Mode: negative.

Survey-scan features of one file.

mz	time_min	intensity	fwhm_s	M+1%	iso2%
529.688	9.52	2.2e1	7	-	-
242.851	9.54	3.1e1	12	-	-
342.842	9.54	2.5e1	19	-	-
301.775	9.54	2.3e1	13	-	-
316.748	9.54	1.5e1	9	-	-
136.889	9.54	1.0e1	9	-	-
180.933	9.54	9.1e0	5	-	-
140.893	9.56	2.9e1	28	-	-
101.965	9.56	2.0e1	14	-	-
186.886	9.56	1.3e1	11	-	-
219.818	9.57	1.6e1	13	-	-
530.693	9.57	1.2e1	11	-	-
118.924	9.57	1.1e1	16	-	-
401.779	9.59	2.0e1	6	-	-
274.802	9.59	1.8e1	11	-	-
176.853	9.59	1.5e1	10	-	-
214.819	9.59	1.4e1	9	-	-
626.613	9.59	1.2e1	10	-	-
496.711	9.61	1.8e1	8	-	-
245.806	9.61	1.2e1	17	-	-
142.888	9.63	2.3e1	15	-	-
364.721	9.63	2.0e1	9	-	-
166.885	9.63	1.7e1	11	-	-
206.868	9.63	1.3e1	9	-	-
104.926	9.63	1.1e1	6	-	-
144.889	9.64	3.4e1	65	-	-
305.768	9.64	3.4e1	14	-	-
289.750	9.64	6.1e0	7	-	-
308.773	9.66	3.5e1	29	-	-
262.809	9.66	2.3e1	9	-	-
360.714	9.66	2.3e1	7	-	-
310.774	9.66	2.1e1	10	-	-
117.923	9.66	1.9e1	47	-	-
184.883	9.66	1.8e1	3	-	-
178.837	9.66	1.5e1	8	-	-
367.741	9.66	1.4e1	8	-	-
538.702	9.66	1.0e1	7	-	-
241.859	9.68	1.0e1	7	-	-
218.818	9.69	2.1e1	21	-	-
418.773	9.71	2.2e1	11	-	-
101.963	9.71	2.1e1	44	-	-
588.602	9.71	1.3e1	9	-	-
123.963	9.71	1.3e1	7	-	-
112.978	9.71	8.1e0	12	-	-
429.780	9.73	3.0e1	17	-	-
174.891	9.73	1.9e1	67	-	-
316.746	9.73	1.7e1	7	-	-
316.854	9.73	1.5e1	5	-	-
240.854	9.74	3.3e1	7	-	-
260.814	9.74	2.5e1	22	-	-
216.818	9.74	1.5e1	10	-	-
194.903	9.74	1.0e1	5	-	-
252.844	9.74	9.1e0	9	-	-
322.750	9.76	2.4e1	10	-	-
942.292	9.76	1.2e1	9	-	-
291.743	9.76	7.1e0	8	-	-
603.606	9.78	1.1e1	16	-	-
844.298	9.80	2.9e1	22	-	-
340.843	9.80	2.8e1	15	-	-
481.664	9.80	8.4e0	9	-	-
243.851	9.81	1.8e1	9	-	-
359.713	9.81	1.5e1	12	-	-
158.929	9.81	1.5e1	11	-	-
166.877	9.83	1.7e1	6	-	-
246.926	9.83	1.4e1	16	-	-
189.876	9.83	1.2e1	6	-	-
305.772	9.85	3.3e1	34	-	-
429.788	9.85	2.8e1	15	-	-
514.677	9.85	8.5e0	9	-	-
258.808	9.86	1.9e1	11	-	-
145.890	9.86	1.6e1	10	-	-
303.775	9.88	2.8e1	23	-	-
190.882	9.88	2.7e1	22	-	-
301.777	9.88	2.0e1	12	-	-
148.898	9.88	1.9e1	7	-	-
242.852	9.88	1.9e1	4	-	-
216.823	9.88	1.8e1	9	-	-
176.854	9.88	1.6e1	12	-	-
299.786	9.88	1.6e1	6	-	-
247.807	9.88	1.3e1	9	-	-
180.931	9.88	1.2e1	9	-	-
296.785	9.90	1.9e1	11	-	-
401.790	9.90	1.9e1	12	-	-
309.775	9.90	1.5e1	6	-	-
442.672	9.90	1.1e1	13	-	-
245.856	9.91	9.1e0	7	-	-
526.673	9.93	1.0e1	5	-	-
222.820	9.95	1.8e1	10	-	-
316.749	9.95	1.5e1	4	-	-
174.856	9.97	2.8e1	28	-	-
145.893	9.97	1.9e1	19	-	-
321.741	9.97	1.2e1	7	-	-
342.837	9.98	2.3e1	12	-	-
201.885	9.98	1.4e1	36	-	-
528.665	9.98	1.0e1	8	-	-
186.878	9.98	1.0e1	9	-	-
418.776	10.00	2.1e1	8	-	-
262.809	10.00	1.8e1	6	-	-
261.810	10.00	1.2e1	5	-	-
509.587	10.00	6.1e0	10	-	-
